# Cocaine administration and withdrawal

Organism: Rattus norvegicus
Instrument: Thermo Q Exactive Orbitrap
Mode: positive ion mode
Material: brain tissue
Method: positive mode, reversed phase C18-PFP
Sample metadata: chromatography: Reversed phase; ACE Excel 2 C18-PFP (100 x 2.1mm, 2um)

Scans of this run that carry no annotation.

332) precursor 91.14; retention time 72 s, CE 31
peak_mz;RA
59.27;6
63.37;9
73.19;100

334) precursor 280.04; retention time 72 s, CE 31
peak_mz;RA
262.13;100

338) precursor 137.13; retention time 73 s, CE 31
peak_mz;RA
63.46;2
64.14;2
65.24;2
74.28;1
81.05;45
85.09;2
87.06;1
89.29;2
90.24;16
91.14;12
93.12;23
95.14;50
99.36;4
100.15;23
101.14;9
107.19;2
108.39;12
109.17;26
110.13;17
114.10;3
117.97;9
119.02;46
119.87;1
121.10;2
137.10;100

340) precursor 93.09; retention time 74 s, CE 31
peak_mz;RA
57.11;12
75.12;100

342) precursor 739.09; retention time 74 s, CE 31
peak_mz;RA
287.81;33
348.98;17
367.84;13
426.26;39
463.42;29
518.00;28
523.32;18
558.41;17
559.43;25
567.83;45
574.32;96
576.38;100
631.49;13
654.38;26
680.21;20
685.28;27
702.24;19
720.57;6

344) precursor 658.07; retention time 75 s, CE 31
peak_mz;RA
316.17;100
360.12;72
454.03;13
526.00;29
545.94;26
575.38;93
596.40;50
615.48;84
641.72;29

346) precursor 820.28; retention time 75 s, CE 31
peak_mz;RA
238.27;6
288.76;4
316.36;4
325.11;27
385.92;7
422.30;4
439.18;15
485.78;6
486.49;7
504.30;8
546.96;7
569.03;25
589.19;15
596.81;8
648.42;7
649.17;20
656.21;5
667.21;15
728.74;25
730.03;100
737.93;21
738.73;19
745.05;17
758.20;14
759.25;35
760.46;11
770.24;23
777.09;14

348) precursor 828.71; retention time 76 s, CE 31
peak_mz;RA
270.98;3
307.59;2
324.98;38
420.82;7
485.96;3
486.58;84
487.19;4
503.94;4
517.27;5
573.80;2
581.28;4
625.89;2
648.76;100
677.50;10
690.56;6
706.15;3
729.90;12
738.14;3
758.15;4
767.32;8
788.12;5
810.50;31
811.12;17
822.65;6

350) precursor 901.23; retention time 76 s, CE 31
peak_mz;RA
449.24;32
486.28;26
530.00;7
541.93;23
580.80;49
595.29;46
601.35;22
654.66;27
707.61;43
718.48;33
738.42;10
811.06;100
837.49;31
851.17;47

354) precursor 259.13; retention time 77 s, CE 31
peak_mz;RA
110.08;27
127.12;100
169.12;3
205.05;3
223.10;3
241.06;4
242.07;8

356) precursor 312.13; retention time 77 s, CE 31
peak_mz;RA
276.11;4
294.14;100

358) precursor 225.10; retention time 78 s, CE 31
peak_mz;RA
208.14;100

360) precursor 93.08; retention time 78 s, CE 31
peak_mz;RA
57.14;12
75.05;100

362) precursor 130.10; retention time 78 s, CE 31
peak_mz;RA
84.06;100

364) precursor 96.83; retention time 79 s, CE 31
peak_mz;RA
55.10;39
57.12;4
67.24;10
69.14;100
79.13;64
87.97;3
97.16;12

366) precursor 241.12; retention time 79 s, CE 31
peak_mz;RA
84.09;23
85.19;2
98.08;3
128.11;28
129.17;2
144.12;15
158.17;3
168.14;4
196.12;100
197.11;10
213.10;6
222.16;3
223.09;3
241.16;6

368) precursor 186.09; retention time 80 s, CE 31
peak_mz;RA
140.07;19
168.26;6
169.17;100

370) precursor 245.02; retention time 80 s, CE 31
peak_mz;RA
113.17;100

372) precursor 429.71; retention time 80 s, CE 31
peak_mz;RA
137.17;4
140.28;2
161.97;4
169.16;4
185.02;3
186.13;50
223.41;3
237.04;6
245.17;4
293.96;3
298.28;2
315.10;2
341.12;100
342.17;15
347.14;5
353.21;39
358.08;3
367.10;5
369.91;8
370.93;16
385.07;4
386.44;5
397.38;2
402.21;3
411.95;13
413.14;24
416.96;3
419.72;3

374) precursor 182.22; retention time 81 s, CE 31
peak_mz;RA
136.09;24
165.05;100

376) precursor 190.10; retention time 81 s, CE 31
peak_mz;RA
130.08;20
148.17;2
172.00;100

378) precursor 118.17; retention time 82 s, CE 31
peak_mz;RA
58.20;3
72.13;34
76.19;4
100.06;100

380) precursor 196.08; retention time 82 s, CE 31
peak_mz;RA
164.03;6
178.03;100
179.12;6
196.08;30

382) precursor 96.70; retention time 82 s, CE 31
peak_mz;RA
55.09;19
55.77;3
69.15;88
77.94;5
79.16;100
97.10;10

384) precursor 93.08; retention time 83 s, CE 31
peak_mz;RA
57.07;12
75.06;100

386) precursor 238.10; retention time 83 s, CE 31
peak_mz;RA
178.17;5
192.16;9
194.09;27
195.13;3
202.09;3
220.13;100
221.12;10

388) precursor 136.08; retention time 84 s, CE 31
peak_mz;RA
118.99;100

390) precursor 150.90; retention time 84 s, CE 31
peak_mz;RA
89.13;14
93.11;8
95.17;2
104.23;9
105.19;3
107.07;100
109.12;24
122.01;13
123.10;44
131.33;4
132.09;20
133.08;51
134.14;7
135.07;10

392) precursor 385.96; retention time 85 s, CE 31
peak_mz;RA
134.05;6
232.12;2
250.05;100

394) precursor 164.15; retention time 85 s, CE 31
peak_mz;RA
89.12;19
90.01;2
91.02;2
101.07;4
103.14;2
105.06;4
107.06;59
108.12;10
112.18;2
113.05;2
117.08;6
118.05;27
119.12;5
120.07;4
121.18;6
131.09;5
131.91;100
133.05;5
133.93;62
135.01;9
136.17;6
137.10;27
145.04;20
146.08;15
147.11;17
149.18;10
150.06;6
164.16;18

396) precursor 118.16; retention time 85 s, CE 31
peak_mz;RA
72.10;100
100.05;10

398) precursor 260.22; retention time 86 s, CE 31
peak_mz;RA
84.13;18
129.10;83
130.17;6
147.13;13
197.18;3
213.09;7
223.04;5
241.07;100
242.09;30
243.16;54
244.26;2

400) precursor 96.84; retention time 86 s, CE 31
peak_mz;RA
55.13;34
57.03;6
66.15;3
67.22;3
69.06;84
79.19;100
88.16;8
97.19;5

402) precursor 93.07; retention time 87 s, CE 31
peak_mz;RA
57.16;13
75.12;100

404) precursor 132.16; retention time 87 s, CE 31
peak_mz;RA
86.14;100

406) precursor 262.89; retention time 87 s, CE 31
peak_mz;RA
86.18;5
132.15;100
173.07;4
187.06;5
230.45;3
231.07;12
244.01;2
245.08;3

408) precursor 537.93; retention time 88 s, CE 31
peak_mz;RA
245.08;100
406.07;7
406.81;42
529.07;11

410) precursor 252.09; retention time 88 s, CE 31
peak_mz;RA
136.08;43
137.19;3
162.09;35
163.13;3
188.17;7
192.11;14
206.07;58
207.14;5
229.25;3
234.09;100
235.09;10

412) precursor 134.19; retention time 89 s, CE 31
peak_mz;RA
86.16;69
87.14;100
88.14;13

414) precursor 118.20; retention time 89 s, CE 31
peak_mz;RA
72.10;100
100.12;3

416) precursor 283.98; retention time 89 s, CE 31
peak_mz;RA
152.18;100

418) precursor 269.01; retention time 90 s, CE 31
peak_mz;RA
137.03;100

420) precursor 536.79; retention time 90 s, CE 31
peak_mz;RA
268.93;100
400.97;4

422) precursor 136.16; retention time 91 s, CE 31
peak_mz;RA
89.13;100
90.15;19

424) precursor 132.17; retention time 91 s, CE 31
peak_mz;RA
86.13;100

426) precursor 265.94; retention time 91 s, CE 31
peak_mz;RA
86.14;3
122.15;4
131.22;8
132.11;100
135.11;68
176.01;15
188.01;3
190.07;13
191.12;37
192.07;4
201.19;4
214.94;2
218.19;2
219.02;16
220.12;7
221.21;4
222.17;2
229.20;4
230.19;2
232.89;3
233.95;31
236.46;3
237.20;3
247.06;23
248.07;8
249.13;3
250.97;16

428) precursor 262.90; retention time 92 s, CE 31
peak_mz;RA
86.09;4
132.07;100
148.08;2
172.99;20
174.09;3
185.16;3
186.98;22
204.22;9
213.14;3
216.00;24
216.97;13
217.96;2
219.06;4
226.39;2
230.89;38
235.04;3
243.91;14
245.12;7

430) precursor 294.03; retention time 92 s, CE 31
peak_mz;RA
276.13;100

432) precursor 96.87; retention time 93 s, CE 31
peak_mz;RA
55.31;19
69.21;100
97.02;10

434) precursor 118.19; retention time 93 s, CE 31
peak_mz;RA
72.10;100
100.15;2

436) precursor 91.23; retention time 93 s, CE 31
peak_mz;RA
73.23;100
